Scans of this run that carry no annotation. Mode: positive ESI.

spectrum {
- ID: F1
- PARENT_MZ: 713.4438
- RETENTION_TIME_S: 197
713.4426(100)
313.2320(12)
710.4477(6)
421.2329(5)
}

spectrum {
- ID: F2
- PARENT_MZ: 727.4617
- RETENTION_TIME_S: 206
727.4614(100)
725.4503(3)
725.7788(2)
}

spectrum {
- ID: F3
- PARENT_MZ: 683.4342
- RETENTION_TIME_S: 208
683.4362(100)
681.4225(7)
681.7567(7)
680.4520(4)
680.9207(4)
}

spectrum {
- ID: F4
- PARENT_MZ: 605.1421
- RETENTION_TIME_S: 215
605.1395(100)
434.0295(5)
549.0814(4)
550.0777(2)
}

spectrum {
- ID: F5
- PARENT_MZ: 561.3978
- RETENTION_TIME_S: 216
561.3950(100)
}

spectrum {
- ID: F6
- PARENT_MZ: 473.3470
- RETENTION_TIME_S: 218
473.3447(100)
}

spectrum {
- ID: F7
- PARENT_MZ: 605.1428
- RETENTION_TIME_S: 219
605.1402(100)
549.0807(7)
434.0280(4)
}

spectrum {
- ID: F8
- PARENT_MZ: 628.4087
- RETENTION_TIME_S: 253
628.4084(100)
497.2826(8)
}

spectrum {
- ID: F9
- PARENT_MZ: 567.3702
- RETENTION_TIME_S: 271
277.1776(100)
327.1628(75)
279.1937(22)
328.1644(18)
329.1726(18)
567.3703(18)
278.1826(11)
564.3814(9)
}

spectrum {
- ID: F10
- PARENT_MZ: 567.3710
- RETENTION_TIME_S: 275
277.1771(100)
327.1613(71)
278.1803(20)
328.1622(16)
567.3751(16)
279.1928(14)
329.1709(13)
313.1825(5)
226.9561(4)
}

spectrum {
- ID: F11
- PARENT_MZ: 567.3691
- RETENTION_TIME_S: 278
277.1779(100)
327.1620(60)
278.1811(17)
567.3708(15)
279.1939(12)
328.1657(11)
329.1711(11)
}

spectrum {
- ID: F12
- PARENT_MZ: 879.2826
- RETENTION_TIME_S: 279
471.1071(100)
473.1033(55)
472.1076(24)
474.1042(8)
172.1148(7)
}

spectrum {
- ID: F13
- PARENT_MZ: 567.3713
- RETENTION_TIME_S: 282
277.1777(100)
327.1640(27)
567.3668(13)
279.1923(12)
278.1812(10)
328.1685(8)
329.1729(7)
}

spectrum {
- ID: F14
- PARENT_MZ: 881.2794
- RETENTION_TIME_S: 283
471.1046(100)
473.1001(59)
472.1043(19)
474.1053(13)
172.1146(9)
475.0982(7)
286.0349(4)
}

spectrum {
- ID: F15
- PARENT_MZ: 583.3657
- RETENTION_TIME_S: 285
583.3636(100)
415.1825(2)
368.3544(1)
401.1959(1)
277.1689(1)
581.3597(1)
343.1500(1)
417.1923(1)
}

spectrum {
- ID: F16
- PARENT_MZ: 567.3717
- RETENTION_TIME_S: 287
277.1779(100)
327.1602(54)
278.1782(17)
279.1913(16)
567.3696(13)
329.1723(10)
328.1652(8)
313.1868(8)
}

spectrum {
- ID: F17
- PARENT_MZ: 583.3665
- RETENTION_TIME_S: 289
583.3659(100)
415.1762(2)
277.1795(1)
343.1562(1)
401.1998(1)
416.1729(1)
368.3500(1)
}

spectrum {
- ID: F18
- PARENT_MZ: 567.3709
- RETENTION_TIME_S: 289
277.1792(100)
327.1638(40)
278.1798(22)
567.3716(12)
328.1628(11)
226.9523(9)
313.1862(5)
329.1736(5)
564.3781(5)
}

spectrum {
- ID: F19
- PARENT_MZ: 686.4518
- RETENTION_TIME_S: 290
686.4509(100)
685.4250(3)
}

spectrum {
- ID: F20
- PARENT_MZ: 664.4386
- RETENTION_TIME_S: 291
664.4373(100)
}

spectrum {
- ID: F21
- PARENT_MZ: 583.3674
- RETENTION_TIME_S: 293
583.3669(100)
401.1954(3)
415.1802(2)
343.1575(1)
277.1792(1)
402.2054(1)
581.3541(1)
329.1771(1)
416.1792(1)
}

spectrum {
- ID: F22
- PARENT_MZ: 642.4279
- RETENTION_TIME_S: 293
642.4269(100)
}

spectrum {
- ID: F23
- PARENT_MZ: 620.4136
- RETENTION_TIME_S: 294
620.4127(100)
619.4086(2)
}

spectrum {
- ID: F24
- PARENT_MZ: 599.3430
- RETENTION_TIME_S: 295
485.2508(100)
597.3774(35)
307.1917(32)
357.1686(23)
329.2333(22)
}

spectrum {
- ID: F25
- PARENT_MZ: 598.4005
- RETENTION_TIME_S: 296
598.3995(100)
471.2433(2)
329.2423(1)
595.3911(1)
}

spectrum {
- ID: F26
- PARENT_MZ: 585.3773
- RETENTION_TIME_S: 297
585.3776(100)
583.3649(81)
401.1987(16)
402.2027(4)
}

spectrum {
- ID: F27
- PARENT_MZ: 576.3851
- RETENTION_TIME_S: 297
576.3851(100)
574.4055(1)
573.3898(1)
}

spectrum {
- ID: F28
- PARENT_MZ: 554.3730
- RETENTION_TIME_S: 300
554.3713(100)
551.6290(3)
551.3329(1)
552.3361(1)
313.1845(1)
550.6420(1)
}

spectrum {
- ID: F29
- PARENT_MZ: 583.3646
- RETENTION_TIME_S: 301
583.3658(100)
401.1956(12)
581.3587(5)
481.2836(4)
}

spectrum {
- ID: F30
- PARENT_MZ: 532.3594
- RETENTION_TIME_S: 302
532.3578(100)
529.3906(1)
}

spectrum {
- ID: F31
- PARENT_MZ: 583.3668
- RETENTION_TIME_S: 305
583.3660(100)
401.1967(58)
402.1999(13)
481.2838(11)
482.2854(6)
}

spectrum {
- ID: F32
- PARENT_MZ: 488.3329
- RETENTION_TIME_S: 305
488.3326(100)
377.1895(34)
265.0646(21)
321.1275(17)
485.3678(8)
433.2565(5)
378.1975(5)
}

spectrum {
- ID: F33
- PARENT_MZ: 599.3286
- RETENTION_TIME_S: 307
599.3238(100)
598.4050(6)
}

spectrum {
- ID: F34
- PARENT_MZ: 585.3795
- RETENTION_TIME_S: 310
583.3661(100)
585.3740(17)
401.2019(5)
}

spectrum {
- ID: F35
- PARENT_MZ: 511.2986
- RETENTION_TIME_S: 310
509.3145(100)
511.3012(15)
}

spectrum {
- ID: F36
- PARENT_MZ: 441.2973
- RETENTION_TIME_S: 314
441.2975(100)
315.1571(14)
439.3507(8)
}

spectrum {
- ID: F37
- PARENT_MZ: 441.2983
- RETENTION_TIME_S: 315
441.2977(100)
315.1570(14)
439.3519(5)
}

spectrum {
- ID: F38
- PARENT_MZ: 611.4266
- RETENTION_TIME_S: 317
611.4254(100)
611.9251(70)
610.5196(9)
610.9052(6)
}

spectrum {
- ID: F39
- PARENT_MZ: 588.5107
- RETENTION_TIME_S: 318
588.5070(100)
585.3972(4)
}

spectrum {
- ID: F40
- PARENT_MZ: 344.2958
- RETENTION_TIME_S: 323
344.2954(100)
328.2613(12)
329.2752(8)
314.2514(4)
}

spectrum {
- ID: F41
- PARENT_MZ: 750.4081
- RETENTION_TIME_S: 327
709.3820(100)
711.3805(52)
710.3810(46)
712.3776(14)
693.3489(8)
694.3503(4)
695.3489(4)
}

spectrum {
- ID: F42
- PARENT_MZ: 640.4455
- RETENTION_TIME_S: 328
640.4446(100)
640.9449(63)
639.4215(8)
639.9430(5)
}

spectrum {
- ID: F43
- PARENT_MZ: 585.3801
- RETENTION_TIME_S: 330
585.3774(100)
417.1928(6)
}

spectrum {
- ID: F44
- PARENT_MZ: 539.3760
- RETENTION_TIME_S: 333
313.1827(100)
299.1665(97)
539.3746(83)
314.1821(30)
300.1691(18)
537.3438(13)
263.2030(7)
301.1707(6)
315.1754(5)
249.1866(5)
}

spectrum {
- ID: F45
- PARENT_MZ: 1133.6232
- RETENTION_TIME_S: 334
1133.6224(100)
343.2289(1)
1061.5679(1)
1062.5581(1)
1089.5900(1)
1084.6541(1)
}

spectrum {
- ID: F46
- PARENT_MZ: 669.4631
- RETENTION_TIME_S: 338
669.4649(100)
666.4614(4)
}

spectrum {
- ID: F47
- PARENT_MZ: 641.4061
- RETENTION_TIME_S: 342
641.4085(100)
473.2127(5)
}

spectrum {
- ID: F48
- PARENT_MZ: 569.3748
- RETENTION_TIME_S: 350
569.3807(100)
401.1896(2)
}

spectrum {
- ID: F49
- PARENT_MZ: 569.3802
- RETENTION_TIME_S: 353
569.3818(100)
}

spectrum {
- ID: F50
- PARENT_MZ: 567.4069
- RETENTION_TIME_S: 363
327.1980(100)
567.4062(94)
313.1827(85)
314.1827(18)
328.2017(18)
564.3787(14)
563.3826(7)
565.3846(6)
315.1755(6)
329.1988(5)
}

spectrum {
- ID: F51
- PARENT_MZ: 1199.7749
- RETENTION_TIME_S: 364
1199.7751(100)
1197.7621(3)
922.5884(1)
}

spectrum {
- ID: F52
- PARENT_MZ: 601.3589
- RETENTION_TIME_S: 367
601.3588(100)
537.3977(2)
}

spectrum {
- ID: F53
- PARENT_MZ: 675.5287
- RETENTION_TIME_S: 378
675.5285(100)
419.2899(19)
433.3100(5)
608.4200(5)
}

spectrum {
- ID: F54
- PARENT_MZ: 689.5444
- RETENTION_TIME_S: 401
689.5450(100)
433.3038(23)
419.2883(8)
434.3055(5)
}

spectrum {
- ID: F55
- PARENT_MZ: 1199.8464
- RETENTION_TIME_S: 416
537.3983(100)
538.4010(35)
685.4381(28)
686.4400(12)
539.3976(9)
}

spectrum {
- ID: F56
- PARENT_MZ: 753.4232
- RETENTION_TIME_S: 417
685.4355(100)
686.4398(48)
687.4476(10)
}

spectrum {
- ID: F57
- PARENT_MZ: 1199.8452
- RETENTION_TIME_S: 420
537.3937(100)
538.3966(30)
685.4332(25)
686.4377(10)
539.3968(7)
}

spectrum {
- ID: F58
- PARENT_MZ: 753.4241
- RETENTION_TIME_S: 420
685.4316(100)
686.4352(43)
687.4438(11)
}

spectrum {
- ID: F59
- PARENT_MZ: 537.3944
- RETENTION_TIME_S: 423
537.3935(100)
}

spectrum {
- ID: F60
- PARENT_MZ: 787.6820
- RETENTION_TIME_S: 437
787.6817(100)
531.4384(5)
}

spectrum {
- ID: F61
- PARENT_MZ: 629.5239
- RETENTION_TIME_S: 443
629.5253(100)
373.2831(40)
374.2909(6)
387.2993(5)
}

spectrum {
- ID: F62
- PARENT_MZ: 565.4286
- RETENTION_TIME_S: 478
565.4277(100)
563.3754(43)
226.9529(23)
158.9686(4)
}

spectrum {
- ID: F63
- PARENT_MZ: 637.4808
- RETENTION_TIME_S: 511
637.4839(100)
313.1835(73)
397.2749(55)
314.1838(16)
398.2801(14)
226.9510(12)
399.2713(5)
347.2937(4)
315.1824(3)
}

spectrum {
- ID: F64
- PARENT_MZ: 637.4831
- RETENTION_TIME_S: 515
637.4839(100)
313.1835(69)
397.2753(65)
398.2792(17)
314.1844(14)
347.2990(6)
263.2003(5)
226.9558(5)
399.2787(5)
}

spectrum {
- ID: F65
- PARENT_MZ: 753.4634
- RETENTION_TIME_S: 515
753.4682(100)
585.2664(2)
}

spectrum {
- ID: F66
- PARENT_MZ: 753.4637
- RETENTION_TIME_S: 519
585.0272(100)
456.9993(28)
586.0284(26)
514.0436(25)
}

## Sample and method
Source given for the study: Marine Actinomycetes
Mass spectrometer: micrOTOF-Q II
Preparation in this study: Small-scale cultures in ISP2 medium extracted with butanol; analysed by LC-MS on a micrOTOF-Q II.
Medium: ISP2
Material: culture extract
Strain: cnh629
Extract: butanol
Study: 1000Actinomycetes-Butanol
Tags: Actinomyces, Streptomyces, Marine Natural Products
